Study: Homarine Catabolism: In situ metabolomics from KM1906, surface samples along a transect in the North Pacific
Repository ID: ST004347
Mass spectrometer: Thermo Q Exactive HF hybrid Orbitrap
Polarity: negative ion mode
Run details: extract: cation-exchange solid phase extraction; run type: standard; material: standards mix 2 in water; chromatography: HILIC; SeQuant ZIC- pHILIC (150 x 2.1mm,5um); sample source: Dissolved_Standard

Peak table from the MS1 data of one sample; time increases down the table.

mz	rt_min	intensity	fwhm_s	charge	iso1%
156.056	21.41	1.1e5	11	-	-
129.030	21.41	9.2e4	17	-	-
137.046	21.41	9.1e4	17	-	-
141.030	21.41	8.9e4	16	-	-
132.019	21.41	8.7e4	17	-	-
100.003	21.41	7.9e4	8	-	-
215.093	21.41	7.7e4	23	-	-
420.855	21.41	7.6e4	40	-	-
126.030	21.41	7.4e4	6	-	-
88.003	21.41	7.1e4	10	-	-
172.142	21.41	6.3e4	17	-	-
115.029	21.41	6.3e4	6	-	-
79.029	21.41	6.0e4	16	-	-
212.017	21.43	1.1e5	34	-	-
215.068	21.43	7.0e4	9	-	-
132.029	21.43	5.5e4	14	-	-
93.018	21.43	5.4e4	25	-	-
228.089	21.44	1.2e5	13	-	-
227.015	21.44	9.4e4	42	-	-
200.094	21.44	8.8e4	17	-	-
219.088	21.44	8.4e4	29	-	-
162.030	21.44	8.3e4	8	-	-
285.244	21.44	6.5e4	24	-	-
121.040	21.46	4.2e5	12	-	-
61.001	21.46	3.2e5	23	-	-
187.062	21.46	2.8e5	8	-	-
216.089	21.46	2.2e5	7	-	-
146.072	21.46	2.2e5	7	-	-
184.062	21.46	1.6e5	7	-	-
154.061	21.46	1.3e5	15	-	-
174.078	21.46	1.2e5	10	-	-
176.046	21.46	1.2e5	11	-	-
104.024	21.46	1.2e5	13	-	-
160.062	21.46	1.1e5	13	-	-
196.062	21.46	1.1e5	12	-	-
189.041	21.46	1.0e5	9	-	-
76.003	21.46	1.0e5	16	-	-
200.057	21.46	1.0e5	25	-	-
151.062	21.46	9.7e4	19	-	-
149.054	21.46	9.3e4	8	-	-
225.089	21.46	9.0e4	15	-	-
119.060	21.46	8.5e4	8	-	-
142.040	21.46	7.9e4	8	-	-
176.082	21.46	7.7e4	24	-	-
149.035	21.46	7.2e4	17	-	-
158.035	21.46	6.7e4	6	-	-
229.084	21.46	5.7e4	10	-	-
271.228	21.47	9.2e4	24	-	-
123.901	21.49	2.1e5	74	-	-
199.007	21.49	8.7e4	25	-	-
116.079	21.49	6.3e4	33	-	-
87.019	21.49	6.2e4	6	-	-
149.008	21.49	5.7e4	17	-	-
141.000	21.50	2.1e5	96	-	-
135.019	21.50	6.9e4	12	-	-
155.107	21.50	6.0e4	16	-	-
174.067	21.52	1.4e5	18	-	-
164.082	21.52	1.2e5	11	-	-
335.902	21.52	8.8e4	18	-	-
135.067	21.52	8.6e4	13	-	-
172.051	21.52	7.8e4	17	-	-
113.060	21.52	6.6e4	12	-	-
339.200	21.52	6.0e4	16	-	-
163.024	21.52	5.8e4	6	-	-
115.029	21.54	6.1e4	10	-	-
196.866	21.54	5.4e4	9	-	-
226.875	21.55	6.5e4	12	-	-
135.035	21.55	6.3e4	13	-	-
99.008	21.57	8.1e4	22	-	-
242.873	21.57	8.1e4	5	-	-
128.034	21.57	6.2e4	6	-	-
436.858	21.57	5.9e4	6	-	-
212.876	21.58	1.1e5	119	-	-
112.998	21.58	9.4e4	36	-	-
138.940	21.58	5.5e4	19	-	-
130.094	21.61	5.3e4	18	-	-
166.061	21.63	2.2e5	14	-	-
203.056	21.63	9.0e4	21	-	-
94.004	21.63	8.1e4	7	-	-
92.032	21.63	7.3e4	18	-	-
185.046	21.63	7.0e4	10	-	-
146.055	21.63	6.8e4	7	-	-
159.030	21.64	8.5e4	6	-	-
230.105	21.64	7.9e4	5	-	-
123.901	21.66	2.0e5	10	-	-
473.283	21.70	7.5e4	17	-	-
311.169	21.74	8.4e4	30	-	-
318.848	21.74	8.0e4	51	-	-
151.039	21.74	5.8e4	16	-	-
200.173	21.75	5.6e4	7	-	-
76.003	21.75	5.5e4	9	-	-
208.934	21.75	5.4e4	9	-	-
394.974	21.77	7.8e4	37	-	-
95.024	21.78	4.3e5	6	-	-
82.040	21.78	3.5e5	9	-	-
186.078	21.78	3.1e5	9	-	-
138.066	21.78	2.8e5	9	-	-
152.046	21.78	1.8e5	21	-	-
243.100	21.78	9.0e4	32	-	-
294.904	21.78	8.1e4	54	-	-
142.040	21.78	8.0e4	12	-	-
212.958	21.78	7.9e4	36	-	-
162.078	21.78	7.7e4	7	-	-
117.045	21.78	7.3e4	11	-	-
180.077	21.78	7.1e4	18	-	-
185.118	21.78	6.3e4	18	-	-
168.041	21.78	5.8e4	7	-	-
164.065	21.78	5.5e4	13	-	-
111.055	21.80	2.1e5	11	-	-
174.961	21.80	9.4e4	54	-	-
154.061	21.80	8.3e4	6	-	-
135.035	21.80	6.9e4	8	-	-
102.063	21.80	5.5e4	17	-	-
293.891	21.81	7.7e4	8	-	-
398.873	21.83	8.4e4	8	-	-
295.264	21.83	8.1e4	13	-	-
183.067	21.83	6.9e4	10	-	-
158.046	21.83	6.6e4	6	-	-
190.062	21.83	6.1e4	5	-	-
151.062	21.83	6.0e4	6	-	-
161.082	21.86	9.2e4	13	-	-
115.014	21.86	7.1e4	17	-	-
149.035	21.86	6.6e4	7	-	-
196.062	21.87	7.0e4	13	-	-
225.089	21.87	6.9e4	11	-	-
87.019	21.89	6.2e4	7	-	-
118.998	21.89	6.0e4	34	-	-
236.870	21.92	7.9e4	6	-	-
199.007	21.92	6.6e4	14	-	-
